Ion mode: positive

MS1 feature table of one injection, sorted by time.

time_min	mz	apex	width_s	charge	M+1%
3.86	339.531	1.2e1	3	-	-
3.86	636.025	2.3e1	3	-	-
3.86	114.978	1.2e1	13	-	-
3.87	600.572	1.9e1	2	-	-
3.88	1145.208	5.3e1	3	-	-
3.88	599.557	1.8e1	3	-	-
3.88	1198.138	1.5e1	4	-	-
3.88	620.033	1.2e1	5	-	-
3.89	592.076	4.5e1	3	-	-
3.89	330.537	1.9e1	2	-	-
3.89	111.989	9.0e0	3	-	-
3.90	233.079	5.8e1	3	-	-
3.90	110.022	9.5e0	12	-	-
3.90	145.931	8.1e0	4	-	-
3.91	1229.138	2.4e1	4	-	-
3.92	669.036	1.2e1	3	-	-
3.92	1276.120	6.0e1	3	-	-
3.92	667.037	4.3e1	4	-	-
3.92	209.148	4.1e1	3	-	-
3.92	625.104	3.6e1	3	-	-
3.92	1224.212	2.7e1	3	-	-
3.92	1278.107	2.5e1	3	-	-
3.92	664.529	1.4e1	3	-	-
3.93	447.069	3.7e1	4	-	-
3.94	627.114	5.0e1	4	-	-
3.94	630.085	1.6e1	3	-	-
3.97	112.015	1.5e1	6	-	-
3.97	100.514	8.1e0	8	-	-
3.98	128.953	3.3e1	5	-	-
3.98	169.976	1.0e1	6	-	-
3.99	291.167	3.3e1	2	-	-
4.00	102.020	2.1e1	5	-	-
4.00	156.973	8.1e0	3	-	-
4.01	158.007	3.9e1	5	-	-
4.01	114.974	9.2e0	5	-	-
4.02	128.957	3.8e1	4	-	-
4.02	130.012	1.6e1	12	-	-
4.03	613.117	2.0e1	4	-	-
4.03	111.027	2.7e1	6	-	-
4.04	141.965	3.4e1	4	-	-
4.05	587.099	4.9e1	3	-	-
4.06	568.136	5.9e1	3	-	-
4.06	453.202	9.9e0	2	-	-
4.07	956.061	3.7e1	2	-	-
4.07	171.994	8.4e0	5	-	-
4.09	293.052	4.1e1	3	-	-
4.09	422.046	2.6e1	4	-	-
4.09	438.971	2.0e1	4	-	-
4.11	592.219	2.0e1	4	-	-
4.12	100.512	9.1e0	7	-	-
4.12	596.123	8.1e0	3	-	-
4.13	471.066	2.6e1	3	-	-
4.15	619.031	5.0e1	4	-	-
4.16	1182.120	5.2e1	2	-	-
4.16	618.027	4.5e1	4	-	-
4.16	659.048	1.8e1	4	-	-
4.17	130.011	1.6e1	8	-	-
4.18	303.126	3.4e1	6	-	-
4.18	102.015	1.5e1	4	-	-
4.19	158.007	3.3e1	3	-	-
4.20	757.159	3.3e1	3	-	-
4.20	177.057	1.6e1	4	-	-
4.21	128.957	3.2e1	8	-	-
4.21	112.022	1.2e1	10	-	-
4.21	145.932	1.0e1	4	-	-
4.24	330.221	2.0e1	2	-	-
4.26	918.335	9.1e0	4	-	-
4.27	449.076	3.9e1	3	-	-
4.27	694.025	1.4e1	4	-	-
4.28	1211.206	6.5e1	2	-	-
4.28	1213.186	5.6e1	3	-	-
4.28	1786.335	1.3e1	2	-	-
4.28	1241.139	1.2e1	3	-	-
4.29	1245.154	6.6e1	3	-	-
4.29	1189.225	5.6e1	3	-	-
4.29	619.090	5.2e1	3	-	-
4.29	595.697	3.5e1	3	-	-
4.29	325.030	2.5e1	4	-	-
4.29	627.111	1.2e1	3	-	-
4.29	1840.216	1.1e1	3	-	-
4.30	529.010	4.2e1	3	-	-
4.30	636.193	2.7e1	3	-	-
4.30	946.599	1.3e1	3	-	-
4.30	667.110	1.0e1	3	-	-
4.31	279.163	2.5e1	4	-	-
4.33	128.954	4.1e1	6	-	-
4.34	482.199	2.7e1	3	-	-
4.34	102.020	1.9e1	4	-	-
4.34	112.016	1.4e1	3	-	-
4.34	566.115	1.3e1	4	-	-
4.35	158.004	3.7e1	23	-	-
4.35	579.131	2.5e1	3	-	-
4.35	145.934	1.0e1	2	-	-
4.35	154.983	9.1e0	3	-	-
4.36	143.043	1.1e1	10	-	-
4.37	741.158	3.8e1	3	-	-
4.38	179.068	6.3e1	3	-	-
4.38	197.079	3.4e1	2	-	-
4.38	518.191	2.2e1	3	-	-
4.38	813.045	2.1e1	2	-	-
4.39	110.019	1.1e1	2	-	-
4.40	771.143	3.2e1	5	-	-
4.41	625.519	1.7e1	4	-	-
4.41	663.082	2.7e1	4	-	-
4.41	1466.138	2.2e1	2	-	-
4.41	677.053	1.3e1	3	-	-
4.41	821.133	1.2e1	3	-	-
4.41	633.250	8.8e0	5	-	-
4.42	819.129	4.5e1	4	-	-
4.42	1272.206	3.4e1	2	1	109
4.42	841.060	2.6e1	4	-	-
4.42	340.030	2.5e1	5	-	-
4.42	652.072	1.9e1	3	-	-
4.43	809.123	2.0e1	3	-	-
4.43	630.915	1.3e1	5	-	-
4.46	141.963	4.7e1	20	-	-
4.46	804.376	1.3e1	4	-	-
4.46	468.212	3.0e1	3	-	-
4.47	111.988	1.5e1	14	-	-
4.48	611.120	3.2e1	4	-	-
4.48	102.021	1.8e1	4	-	-
4.50	112.960	1.0e1	4	-	-
4.50	566.118	9.1e0	3	-	-
4.50	360.199	8.1e0	4	-	-
4.51	801.167	4.8e1	3	-	-
4.51	128.955	4.7e1	23	-	-
4.52	536.189	2.2e1	4	-	-
4.53	596.132	6.3e1	4	-	-
4.53	653.088	5.1e1	4	-	-
4.53	332.203	2.7e1	2	-	-
4.53	169.985	1.3e1	2	-	-
4.54	579.126	4.3e1	4	-	-
4.55	114.977	1.4e1	5	-	-
4.56	415.079	2.2e1	3	-	-
4.56	130.012	1.7e1	5	-	-
4.56	147.042	1.2e1	4	-	-
4.58	577.115	2.3e1	7	-	-
4.58	112.019	1.5e1	7	-	-
4.59	788.165	3.2e1	5	-	-
4.59	102.017	1.6e1	10	-	-
4.62	370.228	5.8e1	3	-	-
4.62	163.134	2.7e1	3	-	-
4.62	110.020	1.4e1	3	-	-
4.62	378.085	1.3e1	3	-	-
4.63	158.002	3.2e1	9	-	-
4.63	481.191	8.1e0	2	-	-
4.63	130.970	5.5e1	46	-	-
4.65	538.200	6.5e1	3	1	33
4.65	520.161	5.7e1	5	-	-
4.65	137.064	2.1e1	4	-	-
4.66	609.143	3.2e1	4	-	-
4.66	145.933	8.1e0	5	-	-
4.68	100.515	1.0e1	3	-	-
4.68	165.056	4.8e1	3	-	-
4.70	111.024	3.7e1	44	-	-
4.70	143.046	1.4e1	5	-	-
4.71	186.957	3.2e1	21	-	-
4.71	112.965	1.2e1	6	-	-
4.72	110.022	1.6e1	3	-	-
4.72	485.082	1.2e1	3	-	-
4.72	533.179	8.1e0	4	-	-
4.72	117.961	8.1e0	3	-	-
4.75	577.121	3.5e1	12	-	-
4.75	112.020	1.1e1	3	-	-
4.76	655.136	4.3e1	5	-	-
4.77	141.962	4.1e1	7	-	-
4.77	130.012	2.0e1	4	-	-
4.78	115.973	1.5e1	6	-	-
4.79	801.184	3.5e1	4	-	-
4.79	130.972	4.9e1	5	-	-
4.80	102.019	2.2e1	9	-	-
4.81	158.005	3.9e1	18	-	-
4.83	374.983	5.2e1	3	-	-
4.84	856.071	2.8e1	2	-	-
4.84	165.055	2.1e1	4	-	-
4.85	678.040	3.1e1	5	-	-
4.85	624.235	3.0e1	3	-	-
4.85	764.136	2.0e1	3	-	-
4.85	177.052	5.2e1	6	-	-
4.85	495.119	5.0e1	3	-	-
4.85	774.931	3.9e1	5	-	-
4.85	1596.186	2.8e1	3	-	-
4.85	815.141	1.8e1	5	-	-
4.86	177.055	5.6e1	4	-	-
4.86	1594.174	4.1e1	4	-	-
4.86	783.118	3.6e1	3	-	-
4.86	648.036	3.0e1	4	-	-
4.86	800.135	2.7e1	3	-	-
4.86	828.071	1.6e1	3	-	-
4.87	813.119	4.2e1	5	-	-
4.88	649.042	3.4e1	5	-	-
4.88	413.045	3.1e1	5	-	-
4.88	799.107	2.3e1	4	-	-
4.88	809.074	2.1e1	3	-	-
4.88	810.121	1.2e1	6	-	-
4.88	1256.108	1.1e1	3	-	-
4.90	677.113	1.7e1	5	-	-
4.90	102.020	1.9e1	12	-	-
4.90	156.971	8.7e0	5	-	-
4.91	110.024	1.5e1	7	-	-
